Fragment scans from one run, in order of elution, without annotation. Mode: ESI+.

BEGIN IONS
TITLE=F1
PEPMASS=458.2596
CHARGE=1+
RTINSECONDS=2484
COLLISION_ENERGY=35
279.1803 999
END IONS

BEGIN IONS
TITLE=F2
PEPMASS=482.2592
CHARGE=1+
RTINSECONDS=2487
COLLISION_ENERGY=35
138.1156 261
143.1579 292
152.9320 295
152.9440 291
256.8529 276
263.0984 623
293.7083 259
300.2317 290
305.7585 268
332.0837 399
332.1259 267
334.8535 921
338.6701 255
338.7396 426
340.7019 282
340.7260 417
376.0934 604
380.9636 356
381.0405 999
422.8318 264
422.9247 255
423.1497 307
END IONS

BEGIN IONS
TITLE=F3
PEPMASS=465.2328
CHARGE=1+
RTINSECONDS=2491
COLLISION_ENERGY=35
116.8643 181
116.8821 169
141.9530 206
189.0201 200
219.7767 210
290.7563 153
290.8004 299
298.3149 259
334.8650 388
378.9007 208
378.9688 156
379.0291 136
381.0439 384
392.3182 144
393.0962 136
393.2106 510
394.9659 141
395.0299 148
405.7379 137
405.8412 141
407.2266 999
409.1679 158
END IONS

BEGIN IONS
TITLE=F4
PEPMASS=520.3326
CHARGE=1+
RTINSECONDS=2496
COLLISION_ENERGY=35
177.1120 27
221.1383 26
265.1643 56
309.1907 92
310.1938 22
353.2168 79
354.2197 32
371.2264 21
397.2428 62
415.2539 87
416.2560 32
459.2806 53
460.2836 21
503.3057 999
504.3091 466
END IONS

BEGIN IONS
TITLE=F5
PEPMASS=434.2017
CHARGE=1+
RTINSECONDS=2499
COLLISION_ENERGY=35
140.0633 376
190.9185 336
191.9323 393
209.2458 368
248.7950 888
254.8323 828
292.7615 339
315.7325 839
377.3195 543
394.6680 999
406.9648 428
427.1373 836
END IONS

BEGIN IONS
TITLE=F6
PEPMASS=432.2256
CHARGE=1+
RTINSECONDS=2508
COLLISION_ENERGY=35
105.9979 418
116.0490 271
123.0053 368
136.0656 312
136.0716 307
173.1776 319
173.1932 325
175.0418 279
175.0554 319
192.0397 303
200.0958 321
219.0220 727
226.1090 321
226.1741 328
315.7237 999
327.2712 283
327.8343 306
334.8577 702
381.0434 724
411.4195 269
411.6629 304
422.9820 335
END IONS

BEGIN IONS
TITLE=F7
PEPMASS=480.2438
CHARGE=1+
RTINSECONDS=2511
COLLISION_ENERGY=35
122.8739 261
125.9727 411
153.9420 274
196.9474 706
199.2419 275
201.8086 333
204.8563 310
228.8294 424
228.8528 328
245.0624 262
250.7869 296
264.9343 392
264.9518 274
264.9992 299
301.0722 702
308.8545 315
315.7278 999
343.1379 310
343.2433 418
392.1975 306
407.8376 320
462.2902 967
END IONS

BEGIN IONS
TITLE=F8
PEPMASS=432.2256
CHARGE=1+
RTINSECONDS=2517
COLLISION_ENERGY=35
146.1833 220
177.8609 228
238.8165 330
251.0411 370
251.0831 228
251.1405 290
255.1644 447
274.0417 309
276.9675 227
286.8595 329
286.9193 243
300.0704 305
313.0641 260
334.8604 531
355.2960 229
355.3812 227
376.9850 244
381.0461 999
394.6564 652
395.4238 223
397.4573 235
397.6608 273
END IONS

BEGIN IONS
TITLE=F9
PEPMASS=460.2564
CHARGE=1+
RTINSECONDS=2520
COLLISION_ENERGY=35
143.8471 120
143.8680 86
217.8146 119
220.9525 85
221.0046 96
221.0103 110
223.1387 98
280.9503 94
281.0111 97
302.1281 127
378.9884 93
379.1425 112
379.1787 999
379.3137 95
409.1063 136
417.9042 85
END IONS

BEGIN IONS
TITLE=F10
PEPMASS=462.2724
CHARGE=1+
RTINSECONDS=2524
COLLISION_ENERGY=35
153.0249 21
191.0729 29
303.2726 21
334.8640 35
367.1790 60
381.0504 37
385.1826 21
409.2248 999
460.4348 23
END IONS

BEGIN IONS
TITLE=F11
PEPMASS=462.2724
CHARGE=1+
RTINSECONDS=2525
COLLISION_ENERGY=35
280.1279 20
301.0702 48
368.1804 53
409.2257 21
410.2271 999
END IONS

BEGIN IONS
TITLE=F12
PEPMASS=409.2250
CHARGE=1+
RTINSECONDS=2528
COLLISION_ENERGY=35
121.0877 625
130.0940 503
141.1217 527
166.0302 553
166.0351 688
175.9005 560
190.0178 630
227.8465 756
237.9555 463
251.1470 999
269.0386 484
276.1571 499
276.2325 474
276.2599 502
281.3210 479
315.7057 577
315.7285 903
349.1295 456
356.4396 560
365.1043 457
365.3015 502
381.0489 952
END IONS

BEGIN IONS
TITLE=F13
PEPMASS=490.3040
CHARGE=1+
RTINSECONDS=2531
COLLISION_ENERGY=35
147.0471 45
191.0734 105
235.1000 25
279.1259 78
367.1781 115
409.2252 999
END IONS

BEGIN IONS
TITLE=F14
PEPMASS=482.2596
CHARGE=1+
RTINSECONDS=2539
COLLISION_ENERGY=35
155.9903 92
159.1590 96
159.1812 96
159.1840 100
162.0087 84
204.0671 85
228.9324 99
229.8665 94
229.8998 97
261.8201 88
261.8674 111
281.8575 88
281.9244 114
281.9342 118
328.1882 85
334.8615 340
349.1866 999
351.8165 101
356.1229 121
372.0704 180
394.6567 121
442.0155 257
END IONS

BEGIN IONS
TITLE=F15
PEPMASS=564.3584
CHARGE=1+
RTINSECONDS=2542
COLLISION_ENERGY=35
309.1904 26
334.8572 24
381.0435 27
397.2451 26
442.0101 35
547.3316 999
548.3352 507
END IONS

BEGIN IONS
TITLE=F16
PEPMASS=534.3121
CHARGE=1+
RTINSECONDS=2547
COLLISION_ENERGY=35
185.2225 25
209.1388 49
223.0279 42
310.2470 23
317.2750 29
317.3382 22
322.2638 24
322.2910 25
323.1710 73
334.7099 26
334.8587 48
367.1964 58
368.3461 24
411.0601 28
411.2244 56
442.0093 103
499.2770 96
517.1418 25
517.2869 999
518.0465 27
518.3570 28
526.1368 24
END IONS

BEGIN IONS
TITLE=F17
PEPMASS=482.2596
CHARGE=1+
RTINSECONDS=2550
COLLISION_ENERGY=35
132.0109 110
139.9528 91
156.0181 85
156.0498 81
156.9883 86
212.9094 70
212.9289 71
235.9696 80
270.2422 78
276.2633 180
278.9672 76
299.1632 125
307.1008 196
315.9603 77
325.9444 98
351.1418 999
388.7817 132
406.7939 151
424.1807 90
469.8500 68
469.9452 85
470.0018 84
END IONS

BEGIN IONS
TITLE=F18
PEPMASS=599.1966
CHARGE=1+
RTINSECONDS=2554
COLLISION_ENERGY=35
165.0599 215
204.2009 160
204.2162 266
237.0901 235
276.2515 412
319.2255 183
327.8506 205
328.1043 198
376.7624 178
427.2116 172
442.0037 606
502.0399 240
502.2734 531
526.2859 183
552.0441 226
552.2316 208
552.3777 191
552.5042 999
566.8525 166
588.5104 187
588.7424 306
595.2656 173
END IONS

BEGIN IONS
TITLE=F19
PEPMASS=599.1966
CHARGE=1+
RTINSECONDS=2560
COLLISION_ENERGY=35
176.8751 317
180.8814 325
180.9247 360
197.9615 340
258.0731 434
258.1321 330
345.8744 325
345.9485 371
375.6816 493
375.7460 310
375.7766 383
401.6560 590
406.2550 369
406.2739 298
409.2991 394
442.0075 999
505.0635 488
513.9846 296
532.4045 364
532.8019 315
555.7307 315
581.3844 306
END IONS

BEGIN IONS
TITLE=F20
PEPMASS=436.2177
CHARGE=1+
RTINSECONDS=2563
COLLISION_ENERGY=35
149.9250 529
153.1190 369
153.1349 410
155.8675 414
155.8947 555
228.9818 376
229.0257 501
229.0381 387
239.0672 640
239.1483 432
295.6844 539
315.7185 999
322.6828 441
348.6972 363
356.4167 589
430.0242 385
430.0749 429
END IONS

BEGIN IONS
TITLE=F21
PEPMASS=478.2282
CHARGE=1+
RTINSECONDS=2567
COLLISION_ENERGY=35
139.8309 29
179.1438 49
200.0056 28
207.1772 40
209.9719 29
221.0112 39
247.2067 34
315.6783 33
315.7275 66
370.3803 30
383.1751 33
383.3817 34
423.2045 60
424.2098 64
424.5118 34
424.8992 31
425.0163 53
425.2079 999
442.0173 110
443.2197 88
462.4123 35
462.4931 29
END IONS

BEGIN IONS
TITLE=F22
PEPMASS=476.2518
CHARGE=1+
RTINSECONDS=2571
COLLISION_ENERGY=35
263.1075 25
334.8588 40
381.0445 29
381.1572 48
423.2037 999
442.0120 45
END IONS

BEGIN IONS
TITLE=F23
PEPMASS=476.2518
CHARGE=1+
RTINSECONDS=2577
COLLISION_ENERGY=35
153.8456 31
202.2277 26
202.8195 30
262.3016 34
290.3601 26
327.3380 31
334.8545 38
382.8462 26
385.3378 28
385.4515 33
422.3668 26
423.2056 999
423.7241 28
424.2082 657
430.2463 31
441.2167 195
442.0096 82
442.2173 87
442.2967 30
457.5541 28
457.9436 28
460.4361 55
END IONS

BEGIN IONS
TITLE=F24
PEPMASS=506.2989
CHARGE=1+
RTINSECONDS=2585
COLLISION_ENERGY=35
191.0732 22
235.0991 34
279.1254 55
411.2038 110
412.2071 50
453.2503 999
454.2532 458
END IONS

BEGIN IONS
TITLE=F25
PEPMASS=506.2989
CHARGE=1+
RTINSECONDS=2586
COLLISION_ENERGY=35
147.0470 75
191.0731 93
235.0995 86
236.1043 20
279.1258 22
280.1294 26
412.2068 82
453.2504 45
454.2532 999
END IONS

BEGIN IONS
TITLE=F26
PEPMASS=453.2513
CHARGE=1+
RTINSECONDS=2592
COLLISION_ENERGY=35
142.9379 194
150.0182 250
150.0238 233
164.1657 230
164.1801 200
182.0621 197
210.0483 222
227.9524 407
227.9696 223
227.9818 243
233.9274 206
233.9545 219
233.9873 204
334.8551 759
367.9160 322
381.0432 999
384.7244 242
384.7816 209
442.0065 693
448.1569 281
448.8094 219
449.0077 282
END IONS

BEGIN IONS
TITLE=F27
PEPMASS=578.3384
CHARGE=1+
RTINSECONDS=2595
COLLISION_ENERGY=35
323.1715 35
367.1960 40
442.0003 27
455.2531 23
473.2599 34
515.3118 23
517.2808 21
543.3031 71
561.3135 999
END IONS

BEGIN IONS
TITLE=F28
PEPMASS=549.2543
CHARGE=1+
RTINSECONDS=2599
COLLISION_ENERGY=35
169.1891 103
211.1699 389
240.2226 158
259.8162 84
301.0708 332
344.7585 70
358.2932 68
358.3428 75
370.4242 114
372.4525 79
372.7359 98
373.0953 67
373.2227 999
416.0604 79
416.1954 144
416.3009 69
416.4745 80
442.0070 397
470.0198 67
508.5633 112
509.8112 79
509.9732 84
END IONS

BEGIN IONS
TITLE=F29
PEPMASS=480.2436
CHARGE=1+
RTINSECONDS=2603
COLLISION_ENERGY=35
156.9668 318
156.9769 370
205.9238 706
225.9030 388
249.1577 367
249.1983 384
257.2381 533
277.2674 397
295.2570 512
295.2843 360
295.3427 565
297.1656 417
353.6766 407
356.2563 345
356.3378 392
381.0315 992
405.6659 392
405.8061 356
409.1539 968
409.2851 500
442.0135 999
445.1747 715
END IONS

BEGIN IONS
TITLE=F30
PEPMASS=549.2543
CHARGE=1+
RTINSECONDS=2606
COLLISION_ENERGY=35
162.8234 327
172.9743 255
213.1548 273
213.1796 276
216.9317 259
290.7577 251
290.7757 327
319.7916 249
321.3687 266
389.6831 315
424.9985 358
435.9915 280
441.9769 466
442.0168 524
478.7815 265
479.0648 287
480.4435 595
502.2497 287
526.1689 999
533.4221 254
539.9322 346
540.0566 271
END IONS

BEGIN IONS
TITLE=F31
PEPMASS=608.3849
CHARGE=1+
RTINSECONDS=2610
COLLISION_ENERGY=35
155.9253 186
155.9435 204
167.8301 229
177.7935 315
314.8447 174
336.1356 183
338.8096 229
381.0387 471
389.0262 255
391.1389 270
401.8037 185
402.8347 187
409.1032 173
409.1259 214
441.8803 187
442.0013 767
480.3910 220
501.4689 273
502.2773 367
552.5035 999
558.9532 258
559.2971 190
END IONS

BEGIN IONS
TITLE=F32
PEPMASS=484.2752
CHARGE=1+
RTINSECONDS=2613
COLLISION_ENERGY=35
164.9163 301
164.9342 268
205.0688 278
205.1277 237
213.0318 300
213.0441 239
238.0259 239
286.0213 242
319.8795 350
319.9059 257
320.0046 271
381.0271 234
381.0498 257
390.4103 219
442.0021 999
463.0392 328
463.9838 264
464.8726 328
464.9544 299
469.0588 330
469.0977 304
469.2506 288
END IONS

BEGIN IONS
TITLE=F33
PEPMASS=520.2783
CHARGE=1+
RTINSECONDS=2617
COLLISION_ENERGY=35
173.8327 232
173.8432 360
176.1312 290
176.1499 236
176.1682 343
191.0729 367
232.9645 249
233.0686 341
290.8007 366
290.8463 252
344.7265 297
353.2839 310
377.1241 257
381.0283 695
424.9987 454
442.0100 936
467.2306 999
480.5690 260
END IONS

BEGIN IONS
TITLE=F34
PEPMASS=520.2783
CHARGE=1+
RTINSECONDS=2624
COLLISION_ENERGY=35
191.0733 50
203.0733 21
205.0526 38
235.0998 28
249.0789 76
279.1259 26
293.1054 50
294.1086 25
335.1526 28
336.1549 23
337.1315 46
338.1339 31
380.1816 21
381.1578 24
425.1842 58
426.1868 58
439.2366 21
440.2393 35
467.2309 999
468.2336 957
485.2415 61
486.2449 35
END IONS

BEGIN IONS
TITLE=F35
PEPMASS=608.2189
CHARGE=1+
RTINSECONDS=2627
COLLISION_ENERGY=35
164.9214 267
192.0034 351
192.0203 252
225.8050 307
243.2875 269
247.9770 340
251.1384 423
307.6716 275
307.8253 367
334.6995 264
334.7439 299
334.8498 878
356.3890 326
363.3149 412
378.1745 412
393.1212 810
429.1376 502
441.9973 416
525.6713 387
526.2495 393
552.4971 999
591.3746 629
END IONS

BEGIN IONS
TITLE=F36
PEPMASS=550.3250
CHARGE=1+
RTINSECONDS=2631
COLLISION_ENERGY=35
191.0730 41
235.0997 59
279.1259 49
323.1517 82
324.1557 23
367.1775 30
455.2296 81
456.2332 56
497.2768 999
498.2796 691
502.2720 27
END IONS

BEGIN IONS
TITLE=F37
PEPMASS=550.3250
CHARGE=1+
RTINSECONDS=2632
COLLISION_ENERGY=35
189.0939 31
191.0732 452
192.0766 35
233.1201 24
235.0995 572
236.1042 47
277.1463 25
279.1257 239
280.1293 36
321.1727 26
323.1519 237
324.1548 52
365.1989 22
367.1783 54
411.2043 26
455.2311 95
456.2343 37
497.2772 999
498.2802 514
499.2801 151
END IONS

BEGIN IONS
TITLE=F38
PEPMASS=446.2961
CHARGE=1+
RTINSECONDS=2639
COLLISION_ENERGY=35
147.1013 71
177.1118 65
191.1275 46
221.1381 42
235.1540 33
265.1643 64
279.1799 29
297.1900 20
309.1905 58
323.2060 30
341.2167 99
353.2167 23
385.2433 47
429.2687 999
430.2725 193
END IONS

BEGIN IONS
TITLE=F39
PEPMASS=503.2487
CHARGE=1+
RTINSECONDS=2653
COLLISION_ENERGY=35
156.0111 38
161.0602 57
165.0829 39
250.0074 36
250.0342 32
253.9100 62
264.7523 34
291.1015 69
311.1285 314
323.1280 999
323.1846 36
323.2165 31
334.8570 62
341.1383 305
390.4207 42
398.4875 26
442.0120 108
451.8495 27
451.8893 28
460.9045 28
497.3854 32
497.5139 30
END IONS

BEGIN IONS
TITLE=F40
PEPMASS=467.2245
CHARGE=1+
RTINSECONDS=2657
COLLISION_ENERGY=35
117.1499 64
142.0771 79
142.0886 54
186.8271 60
186.8378 73
189.7919 89
234.2641 56
243.9730 54
244.0605 59
269.2122 234
287.2216 220
304.2865 190
305.2325 999
334.8475 167
356.4392 89
381.0316 143
384.1385 56
384.1718 55
392.4414 81
398.1915 85
409.1818 60
463.8301 59
END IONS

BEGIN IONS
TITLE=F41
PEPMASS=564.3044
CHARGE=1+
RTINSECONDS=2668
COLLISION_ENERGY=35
323.1511 34
379.1796 41
387.0024 20
387.1770 20
483.2635 44
511.2564 999
552.5230 56
END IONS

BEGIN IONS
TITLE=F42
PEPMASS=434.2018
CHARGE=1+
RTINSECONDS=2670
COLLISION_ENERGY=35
122.0931 496
128.0284 366
160.1488 319
166.9299 657
203.2401 392
215.1700 350
228.0646 431
233.2181 560
251.1531 870
254.9550 579
298.1018 391
298.1733 494
298.6875 409
298.7065 375
298.8722 345
311.1671 365
311.2216 484
316.6890 422
360.7685 404
360.8381 356
381.0485 999
392.1987 396
END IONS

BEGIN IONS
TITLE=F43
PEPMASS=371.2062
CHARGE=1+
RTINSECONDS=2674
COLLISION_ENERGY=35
102.0530 622
107.8810 545
107.9465 441
108.9394 409
108.9518 504
108.9558 494
122.9432 414
166.1499 420
233.8891 573
278.3147 577
282.8802 579
311.2655 590
315.7325 966
316.0601 888
322.2054 441
330.6759 524
333.8451 489
333.9105 492
340.7870 799
357.7178 420
357.7664 495
368.3457 999
END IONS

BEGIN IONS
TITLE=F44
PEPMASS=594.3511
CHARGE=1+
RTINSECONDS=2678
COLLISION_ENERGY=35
168.9657 33
172.8179 25
197.7714 30
279.1250 53
315.7331 65
323.1502 61
334.7804 23
334.8666 55
367.1752 80
381.0571 63
408.9702 23
409.2355 27
441.8315 23
442.0230 79
491.9834 30
499.2559 132
502.2993 46
526.0233 28
541.3037 999
552.5225 73
555.9904 23
581.4592 38
END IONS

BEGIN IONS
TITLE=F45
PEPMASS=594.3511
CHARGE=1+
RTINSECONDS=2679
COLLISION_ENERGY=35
191.0734 289
192.0765 24
233.1204 20
235.0997 327
236.1046 25
279.1259 193
280.1290 32
323.1522 120
324.1560 27
367.1784 116
368.1808 37
411.2041 29
499.2580 102
500.2610 53
541.3046 999
542.3072 580
543.3081 164
END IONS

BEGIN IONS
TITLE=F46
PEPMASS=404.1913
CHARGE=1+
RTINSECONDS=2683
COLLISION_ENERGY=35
114.1090 427
126.9617 394
133.1644 418
154.8819 489
166.8677 459
187.0741 504
219.0820 392
219.1086 403
232.9621 390
290.7541 406
290.8041 722
311.9730 462
333.8528 387
333.9474 578
334.8656 999
343.3638 524
354.2023 914
370.9537 401
370.9863 381
371.0482 414
371.1550 419
373.4580 422
END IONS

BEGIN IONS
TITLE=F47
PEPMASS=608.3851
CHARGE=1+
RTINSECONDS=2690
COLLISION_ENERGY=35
157.1762 43
192.0003 43
315.7341 60
315.7606 47
334.8786 77
376.4236 43
409.2839 163
460.4427 87
493.1817 58
493.6985 41
517.3231 463
520.7179 104
552.2127 56
552.5248 230
580.6935 40
580.8884 66
590.9714 51
591.3618 999
591.9290 42
END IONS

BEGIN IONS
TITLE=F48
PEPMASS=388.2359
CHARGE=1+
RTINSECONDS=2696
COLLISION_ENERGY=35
99.1269 313
107.0657 406
112.8923 312
116.8833 267
151.1186 252
160.9334 239
196.0285 326
203.0175 234
276.2493 475
300.3483 224
300.3731 346
303.2739 243
318.2675 259
339.0871 343
339.1768 415
340.2174 241
353.2000 973
356.9506 264
357.9330 250
358.0512 254
358.1472 227
381.0324 999
END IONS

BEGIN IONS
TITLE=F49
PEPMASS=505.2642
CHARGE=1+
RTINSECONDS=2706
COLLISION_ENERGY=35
152.9566 412
152.9684 390
185.2199 294
199.9041 492
230.7841 651
230.8163 350
282.0127 449
282.0691 435
302.1493 431
302.9636 425
334.7729 417
334.8560 973
343.2500 810
409.2998 578
409.3819 396
411.9594 331
412.1005 400
422.2476 353
422.5003 551
441.4155 400
473.2990 999
473.4538 345
END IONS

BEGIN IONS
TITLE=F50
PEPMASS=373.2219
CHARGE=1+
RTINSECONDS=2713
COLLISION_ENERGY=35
99.0212 117
109.1134 137
109.1209 121
122.9843 247
122.9923 134
129.8738 246
132.9122 233
185.1789 165
185.1916 175
211.1214 119
211.1692 999
227.0152 121
227.0941 196
237.0375 134
237.1208 151
255.8487 116
255.9734 186
297.2618 146
321.7657 159
321.8176 158
323.2741 266
334.8567 183
END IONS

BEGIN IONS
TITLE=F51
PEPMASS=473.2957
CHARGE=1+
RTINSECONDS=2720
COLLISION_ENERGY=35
138.1075 335
164.0399 435
177.1125 854
207.1387 727
265.1646 962
280.0270 551
309.1913 999
334.8567 839
341.2189 623
353.2189 758
368.1992 364
368.3516 369
374.7132 444
374.8560 428
380.9726 333
381.0480 807
381.3044 335
430.8139 338
431.0979 365
437.7040 360
442.0001 558
452.7751 368
END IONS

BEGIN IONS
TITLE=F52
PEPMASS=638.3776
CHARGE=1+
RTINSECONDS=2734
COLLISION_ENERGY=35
175.8854 138
183.2090 119
271.0609 719
272.0638 999
306.3048 127
312.3173 122
334.8502 307
351.2996 146
368.3378 150
381.0376 285
403.2674 124
409.2622 348
425.0018 260
442.0037 452
469.9766 122
500.1874 120
502.2726 280
552.4966 522
553.4236 158
561.9130 118
562.0258 123
613.8869 654
END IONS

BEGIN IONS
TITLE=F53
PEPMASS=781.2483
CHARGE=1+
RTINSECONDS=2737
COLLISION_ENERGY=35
334.8569 372
360.7454 171
377.6697 168
381.0464 487
394.6519 304
442.0118 603
443.3524 201
446.5271 192
449.2540 229
502.8855 167
503.0110 164
535.3757 165
551.0701 165
552.5118 665
578.9510 189
581.1786 205
617.8426 170
617.8878 186
618.1898 167
650.0074 999
685.4077 174
767.4316 228
END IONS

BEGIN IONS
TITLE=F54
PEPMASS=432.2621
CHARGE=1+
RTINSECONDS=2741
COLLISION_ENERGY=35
117.1422 282
141.1885 371
155.8720 272
161.9856 348
162.0039 331
162.0209 286
197.0570 282
214.0446 278
315.7179 454
315.7338 454
316.1312 298
325.7335 311
325.7485 282
325.8370 277
381.0376 526
381.0636 585
381.1176 335
397.2240 999
401.3940 274
421.3488 389
426.1120 273
426.1631 276
END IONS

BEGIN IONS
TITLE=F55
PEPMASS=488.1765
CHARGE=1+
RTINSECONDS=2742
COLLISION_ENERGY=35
147.9468 330
147.9528 280
232.0512 352
273.7130 611
283.0073 494
318.7348 345
334.6860 308
337.8309 666
373.0686 372
381.0468 784
393.7173 391
409.2865 495
418.0602 339
418.1935 565
442.0277 999
480.4679 501
END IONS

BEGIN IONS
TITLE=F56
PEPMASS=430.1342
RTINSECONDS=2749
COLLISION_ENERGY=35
118.1337 279
120.9763 390
132.9215 290
132.9469 350
170.8895 294
179.9277 306
179.9459 325
194.0994 431
197.9178 333
200.9566 562
201.0368 336
201.0544 312
315.7303 699
334.7082 288
334.8655 938
334.9137 288
381.0545 938
386.7956 362
394.6609 853
409.2220 358
409.2770 994
425.0182 999
END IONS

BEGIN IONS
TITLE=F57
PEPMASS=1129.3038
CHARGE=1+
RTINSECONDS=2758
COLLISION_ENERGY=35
315.7205 465
334.8542 560
361.6820 185
364.6564 186
381.4588 203
445.0918 168
502.2788 481
526.1956 474
552.3632 163
552.5026 716
577.8494 177
613.8108 228
613.8934 755
650.0016 999
737.0199 247
737.1352 188
772.2147 234
772.8273 159
796.8582 157
797.3152 317
994.3727 181
1030.9159 160
END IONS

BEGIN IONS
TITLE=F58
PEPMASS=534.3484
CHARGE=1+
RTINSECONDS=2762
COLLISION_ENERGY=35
177.1122 46
191.1277 33
221.1385 40
265.1646 46
279.1804 28
309.1911 80
323.2067 40
341.2178 25
353.2175 77
367.2334 28
385.2433 34
397.2428 36
411.2586 30
429.2700 77
517.3232 999
END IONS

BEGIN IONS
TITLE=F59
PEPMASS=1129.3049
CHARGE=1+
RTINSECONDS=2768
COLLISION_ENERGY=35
339.7763 200
347.7840 142
347.8563 120
348.0617 157
349.0324 148
414.6717 183
442.0138 358
480.3855 142
526.2072 999
526.3276 139
552.5168 311
649.7516 120
649.8376 126
705.2822 159
733.2475 126
733.3553 133
807.6789 194
837.9746 137
838.9134 165
839.2519 155
850.2211 165
870.4941 123
END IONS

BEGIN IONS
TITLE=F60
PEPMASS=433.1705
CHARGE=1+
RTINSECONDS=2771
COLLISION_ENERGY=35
121.0590 28
228.1958 21
228.2614 21
231.2563 25
270.9340 22
271.0600 999
278.8179 21
278.8587 21
305.6735 24
334.8670 65
381.0523 68
398.2296 70
408.4543 24
409.2883 25
413.4576 21
END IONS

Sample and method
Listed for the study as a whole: Petroselinum crispum, blank sample
Acquired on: LTQ-FT (Thermo Fisher Scientific)
This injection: treatment: greenhouse grown; organism: Petroselinum crispum; tissue: shoot; cultivar: Paramount
Study: LC-MS analysis of parsley
Repository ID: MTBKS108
